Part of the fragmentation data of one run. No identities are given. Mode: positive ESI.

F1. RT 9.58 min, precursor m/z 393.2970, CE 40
**>50%** 393.298 319.194 337.205
**15-50%** 56.966
**4-15%** 320.198 351.221 338.209 123.044 110.976
**<4%** 128.986 71.952 97.968 360.224 98.975

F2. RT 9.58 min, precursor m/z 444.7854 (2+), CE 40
**>50%** 377.266 444.785
**15-50%** 157.538 184.074 148.532 129.524 104.107 319.194 267.647 90.977 478.330 86.097 337.205
**4-15%** 112.991

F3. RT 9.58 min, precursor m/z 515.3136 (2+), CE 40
**>50%** 104.107 515.314
**15-50%** 86.097
**4-15%** 485.776 180.957 478.329 198.968 184.074 926.518 162.947 300.974 125.000
**<4%** 105.111 486.278

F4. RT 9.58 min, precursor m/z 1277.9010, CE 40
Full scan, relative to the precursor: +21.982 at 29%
**>50%** 184.073
**15-50%** 782.568 125.000 496.339 104.107
**4-15%** 1277.901 98.985
**<4%** 783.569

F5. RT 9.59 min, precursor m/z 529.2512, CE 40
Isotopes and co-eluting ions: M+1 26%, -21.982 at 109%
**>50%** 198.974 529.251
**4-15%** 124.938 437.203 216.985 104.107
**<4%** 142.948 461.216 86.097

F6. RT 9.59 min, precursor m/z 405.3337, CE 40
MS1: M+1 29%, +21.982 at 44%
**>50%** 405.336
**4-15%** 300.968 373.265 64.978 200.953
**<4%** 391.290 56.966 81.070

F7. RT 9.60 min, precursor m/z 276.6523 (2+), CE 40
**>50%** 300.980
**15-50%** 300.937 62.662 267.647 157.538 148.532 129.524 104.107 150.548 268.148
**4-15%** 57.071 552.997 269.662 84.960

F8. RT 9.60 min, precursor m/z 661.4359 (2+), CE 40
**>50%** 214.240 104.107
**15-50%** 518.320 146.982 459.248 804.550 262.083 300.945
**4-15%** 203.009 300.985 519.323 805.557 745.484 184.073

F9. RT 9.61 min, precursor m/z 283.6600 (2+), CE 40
**>50%** 267.647
**15-50%** 157.538 129.524 148.532 184.074 268.149 276.653 104.107
**4-15%** 112.991 138.530 258.642 120.519 86.097 131.002

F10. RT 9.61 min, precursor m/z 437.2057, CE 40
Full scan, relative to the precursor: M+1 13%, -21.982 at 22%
**>50%** 437.203
**4-15%** 124.938
**<4%** 307.189 180.964 310.126 86.097

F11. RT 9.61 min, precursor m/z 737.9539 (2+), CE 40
**>50%** 164.008 120.966 695.462
**15-50%** 597.485 184.073 104.107 737.954 319.195 437.203 496.339 575.504
**4-15%** 337.205 635.147 125.000

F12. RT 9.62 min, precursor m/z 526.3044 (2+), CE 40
**>50%** 104.107
**15-50%** 845.402
**4-15%** 203.008 86.097 180.958 846.404 262.081 948.503 162.947 198.968 577.162
**<4%** 105.111 636.232 534.286

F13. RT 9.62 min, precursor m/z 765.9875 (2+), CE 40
**>50%** 518.321 215.086 459.249 146.982
**15-50%** 707.458 519.324 583.473
**4-15%** 300.948 1013.663 460.253 313.273 184.075 1280.254 129.545

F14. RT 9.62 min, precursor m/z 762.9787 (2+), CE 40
**>50%** 184.074
**15-50%** 762.981 515.314 214.466 185.077 125.000
**4-15%** 1421.858 186.079 515.815 926.516 1422.853 180.958 478.328 105.111

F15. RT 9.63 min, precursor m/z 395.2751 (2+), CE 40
**>50%** 267.647
**15-50%** 157.538 148.532 129.524 184.073 276.652 395.275 268.149 104.107 112.991 138.530
**4-15%** 86.097 312.221 478.330

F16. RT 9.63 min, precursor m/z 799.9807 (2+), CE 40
**>50%** 214.792 477.198 519.294
**15-50%** 521.308 184.074 214.818 300.964 459.248 518.323 124.937 437.202 461.203 561.141 243.084

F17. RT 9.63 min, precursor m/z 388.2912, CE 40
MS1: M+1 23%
**>50%** 360.259 342.249
**15-50%** 332.264 314.254 324.238 296.244 361.262 356.189
**4-15%** 343.251 356.263 300.978 294.228 374.275 104.107

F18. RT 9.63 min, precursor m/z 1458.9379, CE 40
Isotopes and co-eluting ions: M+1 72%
**>50%** 518.321
**15-50%** 104.107 459.248 213.776
**4-15%** 146.982 313.275 300.971 519.325
**<4%** 518.231 518.413

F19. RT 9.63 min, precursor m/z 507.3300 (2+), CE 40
**>50%** 195.003 104.107
**15-50%** 313.274 507.331
**4-15%** 86.097 478.332 71.086 498.320 95.086 85.102 184.074
**<4%** 81.070 176.993 182.990

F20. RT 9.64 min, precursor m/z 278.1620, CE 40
**>50%** 53.018 109.907 258.216 74.026

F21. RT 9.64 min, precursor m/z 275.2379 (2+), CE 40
**>50%** 275.237 165.619
**15-50%** 156.614 174.625 284.242
**4-15%** 291.250 300.962 149.549 166.121 56.966 258.642 172.627 147.609 312.221

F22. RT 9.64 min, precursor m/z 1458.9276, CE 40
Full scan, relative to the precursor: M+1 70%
**>50%** 518.322 104.107
**15-50%** 459.248
**4-15%** 146.982 313.274 519.325 300.953
**<4%** 710.083 518.232

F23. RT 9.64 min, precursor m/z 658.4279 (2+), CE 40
**>50%** 104.107 658.421
**15-50%** 502.329 518.310 180.957 198.968
**4-15%** 1212.753 125.000 163.016 814.528 162.947 184.073 518.809 503.331

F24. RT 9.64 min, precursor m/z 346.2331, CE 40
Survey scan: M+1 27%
**>50%** 90.977
**4-15%** 278.246

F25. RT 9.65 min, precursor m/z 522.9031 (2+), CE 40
**>50%** 184.073
**15-50%** 395.275
**4-15%** 86.097 125.000 157.537 267.647 148.532 104.107 395.777 185.077 129.524 276.652
**<4%** 112.991 285.258

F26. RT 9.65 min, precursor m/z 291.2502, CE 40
**>50%** 275.237
**15-50%** 275.739 284.242
**4-15%** 291.251 56.966 166.121 284.744 57.071
**<4%** 104.107 276.241 259.272 175.127 256.263 157.116

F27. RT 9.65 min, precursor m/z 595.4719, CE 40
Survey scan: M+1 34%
**>50%** 340.216 312.221
**15-50%** 84.960
**4-15%** 358.227 330.232 294.211 310.205 341.219
**<4%** 313.225 56.966 372.242 595.480

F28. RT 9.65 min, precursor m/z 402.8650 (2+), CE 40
**>50%** 275.237 402.865
**15-50%** 165.619 156.614 275.739 284.242
**4-15%** 174.625 371.256 387.287 149.549 147.609 166.121 214.575 291.250

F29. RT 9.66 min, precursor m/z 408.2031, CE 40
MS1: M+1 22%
**>50%** 278.246
**4-15%** 279.249 152.947 170.958 300.956 184.073 240.101
**<4%** 90.977 339.221 86.097 268.149 104.107 281.156 125.000

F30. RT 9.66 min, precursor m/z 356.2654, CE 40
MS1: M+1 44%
**>50%** 342.249
**15-50%** 332.265 90.977 314.254 288.922 220.935 324.238 343.252 296.244
**4-15%** 294.228 278.233 292.212 333.269 315.257

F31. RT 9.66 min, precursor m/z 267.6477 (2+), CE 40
**>50%** 157.538 267.647 129.525 148.532 184.074
**15-50%** 104.107 138.530 112.991 258.642 164.545 86.097 120.519
**4-15%** 131.002 56.966

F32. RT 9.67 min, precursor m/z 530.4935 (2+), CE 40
**>50%** 402.865 275.237
**15-50%** 165.620 403.366 156.614 275.738 284.242
**4-15%** 174.625 291.250 147.609 198.975 312.221 499.174 423.378

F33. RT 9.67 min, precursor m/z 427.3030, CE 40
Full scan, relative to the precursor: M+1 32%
**>50%** 427.303
**<4%** 300.944 300.988 109.065 151.075 90.977

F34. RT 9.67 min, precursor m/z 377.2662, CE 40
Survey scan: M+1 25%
**>50%** 377.266
**<4%** 300.947 300.989

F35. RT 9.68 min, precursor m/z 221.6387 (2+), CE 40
**>50%** 90.977 58.066
**4-15%** 95.086 138.091 81.071 215.694 96.081 67.055 215.720 109.101
**<4%** 300.970 148.076 160.075 59.069

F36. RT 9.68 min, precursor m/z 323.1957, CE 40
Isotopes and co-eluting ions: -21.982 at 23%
**>50%** 323.196
**<4%** 275.237 215.260 215.240 275.739 310.207 300.951

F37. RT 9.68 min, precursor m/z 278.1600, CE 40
**>50%** 62.457 62.454 205.594 55.761 154.023 75.899

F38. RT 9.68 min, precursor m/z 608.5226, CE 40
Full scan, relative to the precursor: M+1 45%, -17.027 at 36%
**>50%** 353.266
**15-50%** 437.200
**4-15%** 278.246 300.955 541.162 438.208 87.877 180.975 104.107 204.186 392.097 92.000
**<4%** 64.978

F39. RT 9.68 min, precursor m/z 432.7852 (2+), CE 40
**>50%** 432.785 157.538
**15-50%** 184.073 129.524 148.532 267.647 313.205 104.107 478.329
**4-15%** 86.097 112.991 138.530 276.652 313.272

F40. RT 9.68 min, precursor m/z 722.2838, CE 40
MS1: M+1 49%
**>50%** 518.322 104.107
**15-50%** 459.245 146.981 300.962 86.098
**4-15%** 217.067 437.207 217.087 313.275 217.048 710.520 551.187 184.074

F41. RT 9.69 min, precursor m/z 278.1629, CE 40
**>50%** 62.490
**15-50%** 109.575 101.177 64.593 69.388 130.411 139.749 122.108 75.691 155.040

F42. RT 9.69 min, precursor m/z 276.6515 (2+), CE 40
**>50%** 300.943 300.987 62.569
**15-50%** 157.538 150.050 267.648 104.107 95.086 184.074 84.960 149.549 150.548 114.092 57.070

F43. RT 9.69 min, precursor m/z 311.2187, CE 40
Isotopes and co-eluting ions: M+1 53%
**>50%** 311.219
**15-50%** 279.249
**<4%** 278.245 215.915 142.938 202.061 104.107 300.969 280.255 215.878 56.965 57.071 215.954 69.071

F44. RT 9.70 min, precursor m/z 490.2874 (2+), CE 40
**>50%** 490.286 350.167
**15-50%** 319.195 337.205 350.669
**4-15%** 98.976 81.070 170.997 85.029 158.997 95.086 110.976 214.506 97.029

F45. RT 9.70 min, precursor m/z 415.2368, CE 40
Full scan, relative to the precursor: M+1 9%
**>50%** 313.205
**15-50%** 415.233 331.215 295.194 369.231 56.965
**4-15%** 314.208 327.220 112.991 131.001
**<4%** 71.953 216.803 387.249 332.219

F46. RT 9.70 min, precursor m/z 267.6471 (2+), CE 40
**>50%** 157.538 267.647 148.532 129.524 184.074
**15-50%** 104.107 138.530 112.991 258.642 276.652 86.097 131.002 164.546 57.071

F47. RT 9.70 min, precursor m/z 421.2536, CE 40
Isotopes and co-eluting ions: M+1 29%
**>50%** 90.977 353.266
**4-15%** 214.938 403.318 216.922 80.948 354.271 214.964
**<4%** 300.950 226.952 97.026 300.987 174.008 277.233

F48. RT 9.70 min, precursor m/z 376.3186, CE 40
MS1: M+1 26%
**>50%** 376.319
**4-15%** 344.209 88.953 316.214
**<4%** 300.964 334.226 362.218 345.211 298.205 60.958 314.198 317.215 316.255 214.274

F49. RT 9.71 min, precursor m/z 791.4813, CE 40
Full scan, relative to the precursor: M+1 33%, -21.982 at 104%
**>50%** 198.975
**15-50%** 791.480
**4-15%** 124.938 176.993 184.074 216.985
**<4%** 461.202 301.210 300.943 86.097 437.203 519.329

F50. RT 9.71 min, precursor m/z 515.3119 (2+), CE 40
**>50%** 104.107 515.314
**15-50%** 86.097
**4-15%** 485.777 180.957 478.329 198.968 184.073 926.516 162.947
**<4%** 125.000 105.111 387.284 136.931

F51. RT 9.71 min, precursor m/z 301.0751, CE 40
**>50%** 301.079
**4-15%** 245.078

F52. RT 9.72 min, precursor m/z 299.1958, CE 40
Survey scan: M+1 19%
**>50%** 299.196
**<4%** 184.073 104.108 112.991 268.149 56.965 57.071 86.097

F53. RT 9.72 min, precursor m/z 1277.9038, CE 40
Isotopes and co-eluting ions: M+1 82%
**>50%** 184.073
**15-50%** 782.569 125.000 496.340 104.107
**4-15%** 1277.902 98.984 214.119
**<4%** 783.574

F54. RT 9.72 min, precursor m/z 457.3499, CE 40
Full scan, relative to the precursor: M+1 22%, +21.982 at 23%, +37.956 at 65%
**>50%** 457.350
**<4%** 300.952 261.131

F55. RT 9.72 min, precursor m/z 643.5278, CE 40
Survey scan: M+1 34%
**>50%** 643.527
**4-15%** 299.196
**<4%** 300.961 104.107 575.397 493.946 274.197 468.770 72.984 272.850

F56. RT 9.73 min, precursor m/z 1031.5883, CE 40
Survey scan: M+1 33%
**>50%** 300.950 963.601
**15-50%** 934.788 639.290 148.823 657.606 184.920

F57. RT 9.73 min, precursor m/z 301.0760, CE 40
**>50%** 301.078
**4-15%** 245.079 216.111
**<4%** 216.076 216.036

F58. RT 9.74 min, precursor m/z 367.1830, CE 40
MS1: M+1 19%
**>50%** 299.195
**4-15%** 90.977 339.240 300.199
**<4%** 84.960 321.228

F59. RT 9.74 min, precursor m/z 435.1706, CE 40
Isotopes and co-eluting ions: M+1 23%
**>50%** 299.196
**15-50%** 90.977
**4-15%** 367.184 213.914 300.199

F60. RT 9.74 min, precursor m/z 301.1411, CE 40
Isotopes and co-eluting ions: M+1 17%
**>50%** 301.141
**<4%** 245.078

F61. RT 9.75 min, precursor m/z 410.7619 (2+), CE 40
**>50%** 319.194 502.329 337.205
**15-50%** 86.097 503.332 320.198 125.000
**4-15%** 163.015 338.208 351.220 81.070 214.039 184.074 504.341

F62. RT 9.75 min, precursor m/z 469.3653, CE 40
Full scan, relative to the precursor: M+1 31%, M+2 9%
**>50%** 469.361
**4-15%** 300.964
**<4%** 329.171 232.928 128.953 158.928 84.960 135.002 148.985 206.940 107.891 345.392

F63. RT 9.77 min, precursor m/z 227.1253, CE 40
**>50%** 90.977
**15-50%** 158.964
**4-15%** 227.124
**<4%** 214.071

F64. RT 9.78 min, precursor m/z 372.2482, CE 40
**>50%** 340.216 90.977 312.221 84.960
**15-50%** 304.261 358.227
**4-15%** 330.231 294.210 73.047 341.220 91.058 313.223 300.952 56.966

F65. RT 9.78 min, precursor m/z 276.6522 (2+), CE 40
**>50%** 214.250
**15-50%** 214.224 93.070 300.945 235.169 95.086
**4-15%** 62.415 84.960 67.055 81.070 105.070 245.036 300.985 79.055

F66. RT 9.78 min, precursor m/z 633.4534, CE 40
**>50%** 633.455
**4-15%** 215.003
**<4%** 176.924 300.983 90.977 300.944 302.965 497.148 183.830 84.016 229.854 62.982

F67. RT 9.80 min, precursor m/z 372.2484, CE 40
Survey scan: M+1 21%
**>50%** 90.977 304.261
**4-15%** 305.263
**<4%** 312.221 340.217 300.974 84.960

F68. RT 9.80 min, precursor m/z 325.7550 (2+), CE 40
**>50%** 325.755
**15-50%** 62.061 131.002 149.012 338.236 313.205 206.641 57.071 56.966 311.189
**4-15%** 71.086 293.179 282.279 412.273

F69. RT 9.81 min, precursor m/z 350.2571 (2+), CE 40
**>50%** 350.257
**15-50%** 313.205 131.002 322.259 112.028
**4-15%** 231.143 149.012 57.071 340.270 71.086 368.265 223.049 295.195 331.215

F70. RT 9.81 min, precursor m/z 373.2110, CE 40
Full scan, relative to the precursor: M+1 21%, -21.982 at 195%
**>50%** 373.211
**15-50%** 90.977
**4-15%** 305.264
**<4%** 300.969 313.224 91.980 73.047 359.027 91.057 84.960 317.197

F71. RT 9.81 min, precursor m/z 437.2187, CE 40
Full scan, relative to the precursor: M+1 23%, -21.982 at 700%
**>50%** 363.182 198.989
**15-50%** 381.193 97.027 391.213 124.938 395.212
**4-15%** 166.963 180.979 364.184 301.205 428.799 104.107 90.977

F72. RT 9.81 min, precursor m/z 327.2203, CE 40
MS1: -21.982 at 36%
**>50%** 313.205
**15-50%** 56.966 295.195
**4-15%** 327.220 314.209 62.061 71.953

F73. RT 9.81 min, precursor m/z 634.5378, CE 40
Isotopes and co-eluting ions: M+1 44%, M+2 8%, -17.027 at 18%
**>50%** 353.266
**15-50%** 304.261 300.952
**4-15%** 107.012 278.215 249.210 139.014

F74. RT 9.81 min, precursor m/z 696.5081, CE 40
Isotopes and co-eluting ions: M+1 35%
**>50%** 313.205 415.237
**15-50%** 295.195 331.215
**4-15%** 369.231 56.966 366.230 338.238 327.220 300.979
**<4%** 131.002 416.241 336.222 314.210

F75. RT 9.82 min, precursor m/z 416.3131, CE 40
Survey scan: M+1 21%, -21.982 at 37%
**>50%** 416.314 314.208
**15-50%** 313.205
**4-15%** 332.219 296.198 370.234 56.966 331.215 315.209 328.225
**<4%** 295.195 112.991 71.953 131.002

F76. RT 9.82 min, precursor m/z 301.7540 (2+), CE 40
**>50%** 169.622 301.754
**15-50%** 160.617 178.627 170.124
**4-15%** 176.630 161.118 179.129 213.885 56.966
**<4%** 185.635 181.130 141.591 338.237

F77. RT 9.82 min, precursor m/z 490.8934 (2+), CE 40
**>50%** 350.258
**15-50%** 350.759 313.205 112.028
**4-15%** 131.002 223.049 295.195 231.143 149.012 387.242 350.167 71.086 319.195 331.216

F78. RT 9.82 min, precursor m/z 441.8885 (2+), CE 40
**>50%** 301.252
**15-50%** 169.622 301.754 160.617 178.627
**4-15%** 441.888 170.124 176.630 302.256
**<4%** 161.118 179.129 338.237

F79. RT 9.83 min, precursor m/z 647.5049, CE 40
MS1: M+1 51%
**>50%** 366.231 338.237
**15-50%** 84.960 320.226 336.221
**4-15%** 318.211 367.236 339.239
**<4%** 356.248 300.956 56.966 316.195 352.252 334.205

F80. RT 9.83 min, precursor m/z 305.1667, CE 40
**>50%** 216.034 215.998
**15-50%** 300.950 51.015 154.095 77.110

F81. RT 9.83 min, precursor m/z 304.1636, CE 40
**>50%** 216.052 216.016 300.953

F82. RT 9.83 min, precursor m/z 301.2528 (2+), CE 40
**>50%** 301.252 169.622
**15-50%** 160.617 178.627
**4-15%** 170.124 176.630
**<4%** 56.966 161.118 179.129 214.052 181.130 185.635 338.237 141.591

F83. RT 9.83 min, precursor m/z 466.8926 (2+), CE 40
**>50%** 325.755
**15-50%** 326.257 131.002 338.236 149.012
**4-15%** 313.205 326.758 206.641 71.086 466.893 320.226 295.195 169.622 282.279

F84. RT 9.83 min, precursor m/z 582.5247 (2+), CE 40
**>50%** 301.252
**15-50%** 169.622 441.888 301.754 160.617 442.390
**4-15%** 178.627 170.124
**<4%** 176.630 161.118 338.237

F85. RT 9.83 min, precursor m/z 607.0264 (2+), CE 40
**>50%** 325.755
**15-50%** 466.391 131.002 326.257 104.107 466.893 338.237 149.012 313.204
**4-15%** 206.640 169.622 301.253 412.273 320.227

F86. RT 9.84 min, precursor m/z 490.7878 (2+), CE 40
**>50%** 350.257
**15-50%** 350.759 313.205 112.028
**4-15%** 131.002 350.173 490.788 223.049 149.012 231.143 319.194 295.194 387.241 71.086

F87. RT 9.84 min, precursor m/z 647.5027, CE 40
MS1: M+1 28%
**>50%** 366.232 338.237
**15-50%** 84.960 320.226
**4-15%** 336.221 318.211 367.235 339.241 216.893
**<4%** 356.245 316.195 352.254

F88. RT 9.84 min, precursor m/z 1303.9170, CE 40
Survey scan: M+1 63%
**>50%** 184.073
**15-50%** 782.569 125.000 522.356
**4-15%** 104.107 1303.918 98.985
**<4%** 783.572

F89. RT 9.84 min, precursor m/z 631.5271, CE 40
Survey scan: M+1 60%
**>50%** 350.255 368.265 340.270 322.259
**15-50%** 320.244
**4-15%** 382.280 351.258 304.249 350.759 323.261 369.268 354.286 318.227 490.287

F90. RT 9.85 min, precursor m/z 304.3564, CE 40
**>50%** 216.042
**15-50%** 300.971 216.008

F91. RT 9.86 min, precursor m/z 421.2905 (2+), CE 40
**>50%** 280.655 353.266
**15-50%** 90.977 157.538 281.157 148.532 129.524 184.074
**4-15%** 104.107 138.530 354.270 289.660 112.991 86.097

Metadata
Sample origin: Triticum aestivum
Acquired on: Thermo Q Exactive HF-X Orbitrap
This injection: strain: Zhoumai 22; method: positive polarity, C18; extract: 80% methanol; material: grain; sample source: wheat grains; cultivar: ZM22
Project: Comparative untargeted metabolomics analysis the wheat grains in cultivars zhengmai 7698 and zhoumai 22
